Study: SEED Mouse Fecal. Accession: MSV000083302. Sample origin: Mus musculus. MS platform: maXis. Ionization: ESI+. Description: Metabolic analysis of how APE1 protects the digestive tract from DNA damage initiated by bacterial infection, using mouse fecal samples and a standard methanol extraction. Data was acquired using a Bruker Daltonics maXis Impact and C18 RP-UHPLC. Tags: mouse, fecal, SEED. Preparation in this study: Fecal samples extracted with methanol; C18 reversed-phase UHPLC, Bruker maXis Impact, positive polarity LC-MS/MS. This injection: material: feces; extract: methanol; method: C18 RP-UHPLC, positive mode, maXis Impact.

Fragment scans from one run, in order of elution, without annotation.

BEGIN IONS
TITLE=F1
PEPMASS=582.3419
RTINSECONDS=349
146.061 100
147.064 9
162.055 9
174.055 55
175.059 7
190.051 3
192.066 61
193.069 8
337.254 3
355.263 8
END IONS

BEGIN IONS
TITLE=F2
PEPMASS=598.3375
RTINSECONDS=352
162.055 100
163.058 12
190.050 49
191.054 7
208.061 82
209.064 10
245.154 3
337.252 2
355.264 49
356.267 13
END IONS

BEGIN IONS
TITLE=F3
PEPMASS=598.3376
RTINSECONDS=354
146.060 7
162.055 100
163.059 10
190.050 47
191.053 6
208.061 87
209.064 9
245.154 5
355.264 55
356.267 15
END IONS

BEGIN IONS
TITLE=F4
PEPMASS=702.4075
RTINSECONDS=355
116.071 6
123.042 8
209.080 4
287.176 12
333.182 100
334.184 24
355.266 5
474.260 6
475.264 5
587.342 8
END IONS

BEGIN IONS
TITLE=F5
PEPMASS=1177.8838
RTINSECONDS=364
339.268 12
357.279 100
358.282 50
359.285 6
375.289 36
376.293 9
767.581 6
785.592 28
786.595 17
787.599 4
END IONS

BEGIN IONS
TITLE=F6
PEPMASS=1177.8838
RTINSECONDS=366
339.269 7
357.279 100
358.282 30
359.286 4
375.289 21
376.293 5
393.300 2
767.581 3
785.591 16
786.595 9
END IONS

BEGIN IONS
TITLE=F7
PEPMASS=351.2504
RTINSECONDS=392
109.104 7
123.043 10
123.081 8
179.032 7
223.097 6
293.133 12
349.195 7
349.231 5
349.287 7
351.249 100
END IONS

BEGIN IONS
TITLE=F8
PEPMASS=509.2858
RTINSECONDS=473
97.065 10
123.042 7
123.081 8
193.084 7
223.090 7
237.111 10
251.125 8
267.120 9
279.121 7
509.284 100
END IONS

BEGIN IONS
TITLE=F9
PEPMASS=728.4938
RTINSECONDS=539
117.091 4
123.042 4
137.058 4
175.132 4
389.248 3
447.290 3
505.328 4
621.414 3
679.460 3
728.492 100
END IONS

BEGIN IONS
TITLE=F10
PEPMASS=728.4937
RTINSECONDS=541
117.091 4
123.041 5
133.085 5
181.084 3
195.098 3
197.078 3
209.079 3
389.247 4
447.291 4
728.493 100
END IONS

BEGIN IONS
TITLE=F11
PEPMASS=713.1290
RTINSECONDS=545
123.041 11
133.085 10
137.057 8
181.082 6
195.099 6
197.077 6
209.077 6
237.109 6
255.118 6
713.129 100
END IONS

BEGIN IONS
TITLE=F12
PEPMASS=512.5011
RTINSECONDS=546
123.041 25
181.083 12
193.082 17
209.078 12
228.232 19
256.263 82
257.265 15
283.261 100
284.266 14
512.500 74
END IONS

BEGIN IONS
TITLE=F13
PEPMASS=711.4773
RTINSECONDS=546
115.074 49
117.090 71
123.040 100
133.086 55
137.057 67
181.083 73
195.099 54
197.077 67
209.078 49
403.194 46
END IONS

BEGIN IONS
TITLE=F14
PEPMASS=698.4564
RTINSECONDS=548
117.091 6
123.042 12
123.080 5
137.057 9
181.084 6
197.079 7
209.077 7
223.092 5
267.121 6
698.454 100
END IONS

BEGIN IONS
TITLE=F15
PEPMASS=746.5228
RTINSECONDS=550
117.091 72
123.041 77
175.132 100
389.249 72
447.292 84
505.332 64
563.379 85
621.416 58
679.461 58
737.495 50
END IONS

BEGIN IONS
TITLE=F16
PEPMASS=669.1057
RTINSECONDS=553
99.080 5
117.091 7
123.041 8
133.085 6
175.133 6
181.080 7
197.078 6
311.143 5
329.153 5
669.102 100
END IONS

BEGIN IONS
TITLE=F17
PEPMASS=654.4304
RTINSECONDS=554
117.090 5
123.041 8
137.055 5
175.132 8
181.083 5
193.083 5
197.077 6
329.154 5
447.286 5
654.425 100
END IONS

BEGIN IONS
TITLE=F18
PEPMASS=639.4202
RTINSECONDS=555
117.090 6
123.041 9
137.056 8
193.081 6
197.075 5
237.108 5
447.290 7
563.372 4
635.900 5
639.413 100
END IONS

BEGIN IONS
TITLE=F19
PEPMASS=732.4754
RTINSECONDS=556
89.059 4
123.040 6
133.085 9
137.056 5
175.131 4
197.078 7
255.117 5
329.155 6
729.551 4
732.472 100
END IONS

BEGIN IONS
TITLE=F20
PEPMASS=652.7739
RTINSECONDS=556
117.090 63
123.041 100
137.056 71
181.084 70
197.078 82
255.118 67
389.248 68
447.286 68
505.326 67
649.416 90
END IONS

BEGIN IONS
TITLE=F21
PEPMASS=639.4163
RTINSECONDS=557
117.089 5
123.041 12
137.056 6
209.077 8
223.092 6
237.106 6
329.151 5
447.283 6
505.333 6
639.414 100
END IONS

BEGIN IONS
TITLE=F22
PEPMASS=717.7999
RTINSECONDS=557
123.040 6
133.086 5
137.056 4
197.078 4
209.077 4
223.092 4
255.117 6
329.153 4
715.538 5
717.797 100
END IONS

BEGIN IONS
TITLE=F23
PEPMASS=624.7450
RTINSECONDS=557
393.967 3
455.983 2
475.989 3
477.984 4
539.999 12
558.011 3
622.021 100
623.024 17
624.740 7
END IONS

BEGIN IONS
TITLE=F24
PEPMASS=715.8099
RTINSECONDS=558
89.059 63
123.040 100
133.083 74
137.056 65
181.081 79
193.083 72
197.074 69
255.116 77
329.152 58
369.182 58
END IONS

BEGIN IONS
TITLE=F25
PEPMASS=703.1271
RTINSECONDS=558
123.041 8
175.130 4
195.098 4
197.077 5
211.093 4
237.109 4
255.117 4
329.154 5
701.560 4
703.121 100
END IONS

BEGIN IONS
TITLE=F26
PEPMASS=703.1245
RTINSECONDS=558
89.059 5
123.041 6
133.085 6
137.055 6
181.081 5
197.077 5
209.077 5
255.118 5
329.152 6
703.121 100
END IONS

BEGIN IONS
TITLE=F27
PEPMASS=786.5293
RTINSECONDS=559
117.089 4
175.130 3
186.122 2
389.246 4
447.287 3
505.327 4
563.369 4
621.410 2
783.856 2
786.527 100
END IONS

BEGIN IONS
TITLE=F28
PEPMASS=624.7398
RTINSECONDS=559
393.966 3
415.965 2
455.981 2
475.989 2
477.982 5
539.998 11
558.009 4
622.020 100
623.023 17
624.738 5
END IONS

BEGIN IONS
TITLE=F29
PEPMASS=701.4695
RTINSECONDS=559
117.089 81
123.040 91
133.086 67
137.056 88
181.083 73
195.098 70
197.078 100
255.118 96
329.153 81
699.537 69
END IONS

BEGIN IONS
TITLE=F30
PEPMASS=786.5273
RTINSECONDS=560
117.090 4
175.131 2
389.245 4
447.287 3
505.326 4
563.369 3
621.407 2
679.451 3
783.859 3
786.526 100
END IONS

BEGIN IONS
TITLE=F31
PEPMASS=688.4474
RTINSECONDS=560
117.090 5
123.041 9
133.084 4
137.056 6
157.119 4
181.081 4
197.076 6
255.113 4
329.153 6
688.445 100
END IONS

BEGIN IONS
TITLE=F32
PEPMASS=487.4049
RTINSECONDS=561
123.041 9
137.055 6
137.095 4
181.080 7
197.075 5
209.075 8
223.092 5
255.117 4
485.390 13
487.405 100
END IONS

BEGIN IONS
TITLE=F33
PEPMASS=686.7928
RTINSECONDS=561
117.090 83
123.040 100
137.055 67
181.081 100
195.098 83
197.077 87
209.075 73
237.107 59
255.118 74
329.153 81
END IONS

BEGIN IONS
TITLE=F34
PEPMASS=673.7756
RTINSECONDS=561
117.090 8
123.040 7
137.056 6
193.082 6
195.097 5
255.116 5
329.153 7
671.503 5
672.173 6
673.769 100
END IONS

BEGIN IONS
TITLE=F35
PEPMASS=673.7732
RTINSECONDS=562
117.089 4
123.040 9
133.084 4
181.082 4
197.075 5
237.106 4
329.153 5
671.922 4
672.175 7
673.768 100
END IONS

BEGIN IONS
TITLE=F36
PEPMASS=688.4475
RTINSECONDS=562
117.090 4
123.041 6
175.130 4
181.081 4
195.096 5
197.075 5
237.106 3
255.117 5
329.152 8
688.443 100
END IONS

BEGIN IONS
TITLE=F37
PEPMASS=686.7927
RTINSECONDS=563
117.090 55
123.040 100
137.055 66
175.130 68
181.081 49
197.075 55
255.116 57
329.153 50
683.102 69
683.430 80
END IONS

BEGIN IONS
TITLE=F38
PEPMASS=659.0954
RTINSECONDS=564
117.090 6
123.040 6
175.130 6
181.080 4
197.073 5
209.075 4
329.152 4
341.149 5
657.494 6
659.089 100
END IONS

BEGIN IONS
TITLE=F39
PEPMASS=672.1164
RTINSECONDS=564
117.089 69
123.040 83
137.056 60
209.074 55
237.105 71
329.150 100
389.237 57
447.283 60
505.325 59
668.753 55
END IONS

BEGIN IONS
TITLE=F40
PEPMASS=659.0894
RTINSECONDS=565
117.088 6
123.038 10
133.083 3
175.129 4
209.076 3
329.149 4
447.282 4
505.322 4
657.483 4
659.085 100
END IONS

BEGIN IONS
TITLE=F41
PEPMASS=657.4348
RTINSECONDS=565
117.088 77
123.038 100
133.084 55
137.053 64
175.128 70
181.077 65
237.104 50
329.146 69
389.236 51
563.361 59
END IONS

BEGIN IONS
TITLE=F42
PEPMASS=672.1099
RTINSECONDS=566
117.088 71
123.039 100
137.054 95
181.078 64
195.094 61
197.074 90
255.116 80
329.148 62
668.749 97
669.087 69
END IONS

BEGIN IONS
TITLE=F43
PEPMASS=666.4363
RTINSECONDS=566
117.088 74
123.038 100
137.053 63
197.074 54
209.074 66
237.104 62
329.150 64
349.175 54
407.213 54
447.274 81
END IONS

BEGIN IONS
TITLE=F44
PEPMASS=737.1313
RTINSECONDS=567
87.043 3
89.058 4
117.089 3
123.038 4
133.083 5
137.053 3
175.128 2
197.073 3
255.114 3
737.130 100
END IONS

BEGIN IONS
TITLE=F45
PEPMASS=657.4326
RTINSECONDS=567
117.087 76
123.039 75
137.055 73
175.127 74
181.079 70
329.146 90
396.228 74
447.282 95
654.076 69
654.405 100
END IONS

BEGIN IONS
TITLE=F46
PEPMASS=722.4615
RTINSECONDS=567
115.072 4
117.088 4
123.039 6
133.082 4
137.055 3
175.127 4
197.074 3
237.104 3
329.146 4
722.455 100
END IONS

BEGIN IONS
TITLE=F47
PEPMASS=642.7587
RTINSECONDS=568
123.038 100
175.128 52
181.079 52
195.093 63
209.074 55
237.103 49
329.146 58
341.148 48
389.241 58
639.394 60
END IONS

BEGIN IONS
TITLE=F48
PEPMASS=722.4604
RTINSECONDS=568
87.043 3
89.057 3
115.073 3
117.088 4
123.038 4
133.082 4
175.129 3
195.095 3
237.104 3
722.458 100
END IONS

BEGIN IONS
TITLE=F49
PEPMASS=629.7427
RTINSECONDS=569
117.087 5
123.039 6
137.054 4
181.079 4
255.115 5
329.147 4
447.280 4
627.890 6
628.139 9
629.735 100
END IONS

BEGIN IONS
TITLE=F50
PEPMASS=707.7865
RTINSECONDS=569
89.058 3
117.089 3
123.039 5
133.082 3
137.054 3
181.078 3
197.075 4
237.105 3
255.115 3
707.782 100
END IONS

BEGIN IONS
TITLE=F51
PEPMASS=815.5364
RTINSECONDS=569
117.088 2
175.129 3
389.241 3
447.280 3
505.320 3
563.362 2
621.401 2
679.443 3
737.481 2
815.536 100
END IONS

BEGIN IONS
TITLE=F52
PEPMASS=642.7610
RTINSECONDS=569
123.039 100
137.054 43
181.080 57
209.073 46
237.105 42
255.116 41
329.149 83
341.151 54
639.403 73
639.736 52
END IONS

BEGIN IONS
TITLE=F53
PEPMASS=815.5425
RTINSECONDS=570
117.089 3
175.130 2
389.244 2
447.283 3
505.326 3
563.366 3
621.407 3
679.444 2
737.486 2
815.543 100
END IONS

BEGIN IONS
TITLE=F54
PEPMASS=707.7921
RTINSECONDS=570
89.058 3
117.089 4
123.041 4
133.084 4
137.056 3
175.130 4
177.112 3
181.081 3
329.154 3
707.788 100
END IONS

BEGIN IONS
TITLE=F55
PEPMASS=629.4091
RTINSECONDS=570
123.040 8
137.055 6
193.081 5
195.097 4
197.076 4
313.158 4
329.149 5
505.323 4
563.365 4
629.408 100
END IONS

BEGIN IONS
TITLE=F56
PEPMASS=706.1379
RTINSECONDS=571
117.089 82
123.039 88
137.055 82
175.131 83
177.109 56
197.075 54
329.152 72
702.447 83
702.781 100
703.116 58
END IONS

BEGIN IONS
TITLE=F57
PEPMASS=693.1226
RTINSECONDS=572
99.079 2
117.089 4
123.041 4
133.084 3
137.057 2
157.121 3
175.132 3
197.077 3
329.154 3
693.119 100
END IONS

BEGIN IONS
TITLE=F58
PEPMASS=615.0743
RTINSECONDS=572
123.040 5
195.097 3
197.076 4
209.077 4
237.107 4
329.155 5
447.289 5
505.330 3
613.469 3
615.073 100
END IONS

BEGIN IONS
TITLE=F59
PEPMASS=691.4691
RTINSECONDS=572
117.090 93
123.041 67
133.085 45
137.054 48
175.133 74
195.098 48
237.107 44
329.155 100
447.278 45
688.447 45
END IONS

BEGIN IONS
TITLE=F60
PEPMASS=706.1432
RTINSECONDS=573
117.090 71
123.041 70
175.132 67
197.077 44
329.155 50
447.288 45
702.453 100
702.783 97
702.969 48
703.122 71
END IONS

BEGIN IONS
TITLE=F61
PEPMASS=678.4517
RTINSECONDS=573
87.044 3
117.092 5
123.042 5
175.132 3
197.076 4
675.429 5
675.677 5
675.932 4
676.181 4
678.447 100
END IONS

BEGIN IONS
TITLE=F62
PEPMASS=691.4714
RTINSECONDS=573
117.092 88
123.041 100
133.086 64
175.132 86
255.120 64
329.155 75
389.244 65
447.281 86
505.328 61
688.111 77
END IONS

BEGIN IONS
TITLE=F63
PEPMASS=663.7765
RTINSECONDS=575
117.091 7
123.042 4
133.085 4
137.058 3
175.133 4
181.083 4
197.077 4
255.120 4
447.291 4
663.772 100
END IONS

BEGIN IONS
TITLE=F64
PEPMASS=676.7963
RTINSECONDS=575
117.090 87
123.041 100
175.131 66
209.078 79
329.153 93
349.181 65
389.250 97
447.291 96
621.410 75
673.441 88
END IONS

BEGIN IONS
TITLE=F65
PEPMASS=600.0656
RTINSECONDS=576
123.041 17
137.056 8
181.083 17
195.100 9
197.076 13
209.078 10
237.108 7
295.150 7
329.157 13
600.064 100
END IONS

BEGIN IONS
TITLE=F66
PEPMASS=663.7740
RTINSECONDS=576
117.091 4
123.041 4
133.086 2
137.057 2
175.133 3
329.158 2
447.291 3
461.286 2
505.329 3
663.771 100
END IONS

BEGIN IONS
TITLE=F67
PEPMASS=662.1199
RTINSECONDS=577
117.091 94
123.041 91
181.083 95
197.077 87
255.121 70
329.155 75
389.248 70
447.294 94
505.332 86
563.373 100
END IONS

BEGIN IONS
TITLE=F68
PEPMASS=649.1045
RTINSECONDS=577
99.081 3
108.085 4
117.090 4
123.041 4
157.121 3
175.133 5
197.079 4
329.156 5
447.290 3
649.096 100
END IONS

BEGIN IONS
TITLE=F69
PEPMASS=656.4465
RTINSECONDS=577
117.091 83
123.041 76
175.132 59
209.077 49
329.156 43
447.291 49
653.416 100
653.666 98
653.919 92
654.168 44
END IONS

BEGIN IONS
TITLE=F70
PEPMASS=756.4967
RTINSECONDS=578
89.059 3
117.091 3
123.041 3
133.086 4
137.057 2
181.083 3
195.097 2
197.077 3
237.107 2
756.496 100
END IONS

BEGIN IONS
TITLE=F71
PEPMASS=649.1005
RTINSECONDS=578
117.091 4
123.042 5
137.057 3
175.133 3
193.084 3
197.078 2
329.156 4
505.333 3
563.374 3
649.096 100
END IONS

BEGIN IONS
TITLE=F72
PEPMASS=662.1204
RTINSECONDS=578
117.090 75
123.041 94
137.057 54
329.156 77
389.252 68
447.286 75
563.375 64
658.761 100
659.098 57
659.525 62
END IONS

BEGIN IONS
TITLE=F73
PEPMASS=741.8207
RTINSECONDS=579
89.060 3
117.091 3
123.040 4
133.086 2
137.056 2
157.122 2
175.133 3
197.078 3
255.121 2
741.820 100
END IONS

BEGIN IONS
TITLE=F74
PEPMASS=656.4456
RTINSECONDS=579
117.091 93
123.041 100
137.056 64
175.132 90
209.079 72
389.252 66
447.291 70
505.330 75
653.419 75
653.669 70
END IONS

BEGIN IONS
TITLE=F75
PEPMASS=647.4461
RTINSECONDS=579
117.090 87
123.041 73
181.085 66
197.077 67
329.158 78
389.247 100
447.289 84
563.375 69
621.413 51
645.533 55
END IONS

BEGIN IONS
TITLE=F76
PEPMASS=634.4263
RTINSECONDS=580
117.091 4
123.041 4
175.132 3
329.156 5
447.290 4
631.403 4
631.654 7
631.905 5
632.159 3
634.421 100
END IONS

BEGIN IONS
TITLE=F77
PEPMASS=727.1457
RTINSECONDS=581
99.079 2
115.075 2
117.091 3
123.041 3
133.086 3
137.056 2
175.132 3
181.083 2
433.270 2
727.144 100
END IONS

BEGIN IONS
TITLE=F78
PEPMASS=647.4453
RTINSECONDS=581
117.090 87
123.042 88
175.132 69
255.118 71
329.156 100
389.245 71
447.289 80
505.329 75
644.091 79
645.524 74
END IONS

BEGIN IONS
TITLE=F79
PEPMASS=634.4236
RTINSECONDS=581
117.092 4
123.041 4
181.081 3
329.154 4
389.247 4
447.292 4
505.332 3
631.406 3
631.658 3
634.421 100
END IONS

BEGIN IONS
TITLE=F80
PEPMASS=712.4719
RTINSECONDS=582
99.080 2
117.090 4
123.042 3
133.085 3
137.058 2
175.132 2
181.082 2
195.100 2
237.109 2
712.469 100
END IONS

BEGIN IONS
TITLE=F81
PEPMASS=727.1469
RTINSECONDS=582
115.074 2
117.090 3
123.041 3
133.084 2
181.083 2
197.078 3
447.284 2
505.328 2
621.410 2
727.144 100
END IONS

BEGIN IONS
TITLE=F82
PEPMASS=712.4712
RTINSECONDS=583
117.091 4
123.041 4
175.132 2
197.078 2
209.077 2
329.158 2
389.239 2
447.289 2
505.328 2
712.469 100
END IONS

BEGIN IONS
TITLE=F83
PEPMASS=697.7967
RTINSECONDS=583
87.044 2
89.060 2
117.090 3
123.042 3
133.086 2
175.132 3
197.079 2
563.373 2
621.416 2
697.794 100
END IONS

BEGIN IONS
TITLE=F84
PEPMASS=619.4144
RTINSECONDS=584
331.952 6
393.968 11
413.975 6
415.971 7
455.984 8
475.994 11
477.988 20
540.003 59
558.014 17
619.411 100
END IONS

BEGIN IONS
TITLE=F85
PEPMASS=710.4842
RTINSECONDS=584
117.090 72
123.041 39
175.133 47
389.248 41
447.285 52
505.325 65
621.411 40
706.791 45
707.130 88
707.458 100
END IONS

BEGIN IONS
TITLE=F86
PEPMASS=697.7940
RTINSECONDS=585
115.075 2
117.090 4
123.041 2
133.085 2
175.131 2
197.077 2
447.290 2
505.330 2
679.451 2
697.792 100
END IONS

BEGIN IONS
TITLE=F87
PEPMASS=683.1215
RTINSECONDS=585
115.075 2
117.089 3
123.042 3
137.058 2
175.132 4
197.078 2
329.153 2
389.247 2
505.330 2
683.117 100
END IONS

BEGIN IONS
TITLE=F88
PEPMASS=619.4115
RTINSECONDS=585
331.952 7
393.968 15
413.973 9
415.969 11
455.984 15
475.992 18
477.985 30
540.002 86
558.013 27
619.409 100
END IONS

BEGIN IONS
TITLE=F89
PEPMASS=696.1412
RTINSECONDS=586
115.075 67
117.090 96
123.042 76
175.132 100
389.250 68
447.288 60
505.331 62
679.453 68
692.786 74
693.114 69
END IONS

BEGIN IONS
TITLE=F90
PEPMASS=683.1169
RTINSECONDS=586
117.090 4
123.041 3
133.084 2
157.120 2
175.131 3
389.245 3
447.286 2
621.411 2
679.447 2
683.113 100
END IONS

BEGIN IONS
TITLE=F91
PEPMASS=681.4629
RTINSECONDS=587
117.090 93
123.040 48
175.130 67
389.245 57
447.287 58
505.326 59
678.107 77
678.931 65
679.179 69
679.441 100
END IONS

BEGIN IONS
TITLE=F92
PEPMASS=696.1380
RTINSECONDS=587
117.090 75
123.040 82
175.130 74
329.153 50
447.288 69
621.409 53
679.449 64
692.447 92
692.780 100
693.113 81
END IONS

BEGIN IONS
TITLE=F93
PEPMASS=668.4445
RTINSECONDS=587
99.080 3
117.090 4
123.040 2
175.130 2
389.247 2
447.287 2
621.410 2
666.192 3
666.446 4
668.439 100
END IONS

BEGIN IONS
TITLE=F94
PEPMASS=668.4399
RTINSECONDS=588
117.089 4
123.039 3
137.056 2
175.130 2
209.076 2
389.243 2
505.329 2
666.191 2
666.444 3
668.435 100
END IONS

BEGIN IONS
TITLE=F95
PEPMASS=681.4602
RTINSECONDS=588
117.090 100
123.040 56
175.131 72
389.245 71
447.286 85
677.765 56
678.098 83
678.438 56
679.179 62
679.437 96
END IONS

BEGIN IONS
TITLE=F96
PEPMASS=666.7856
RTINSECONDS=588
115.075 62
117.090 82
123.040 67
175.130 87
197.076 75
389.248 68
447.283 100
505.327 78
563.368 81
621.413 62
END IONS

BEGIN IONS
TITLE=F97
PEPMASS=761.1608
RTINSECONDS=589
87.042 2
89.059 2
99.080 2
115.074 2
117.090 3
123.040 2
133.084 2
137.055 2
329.152 2
761.158 100
END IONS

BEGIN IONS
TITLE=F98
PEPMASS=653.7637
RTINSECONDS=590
117.089 4
123.040 3
175.129 4
181.080 3
329.151 3
389.241 3
405.239 2
447.284 4
621.404 2
653.759 100
END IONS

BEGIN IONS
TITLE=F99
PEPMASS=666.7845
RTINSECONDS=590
117.090 69
123.040 83
175.130 81
389.246 100
447.285 89
505.328 60
563.365 54
621.406 67
663.420 50
663.757 47
END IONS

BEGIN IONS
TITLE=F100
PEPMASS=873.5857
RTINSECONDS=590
117.089 2
175.130 2
389.243 3
447.285 3
505.325 3
563.366 3
621.407 3
679.447 3
737.486 2
873.584 100
END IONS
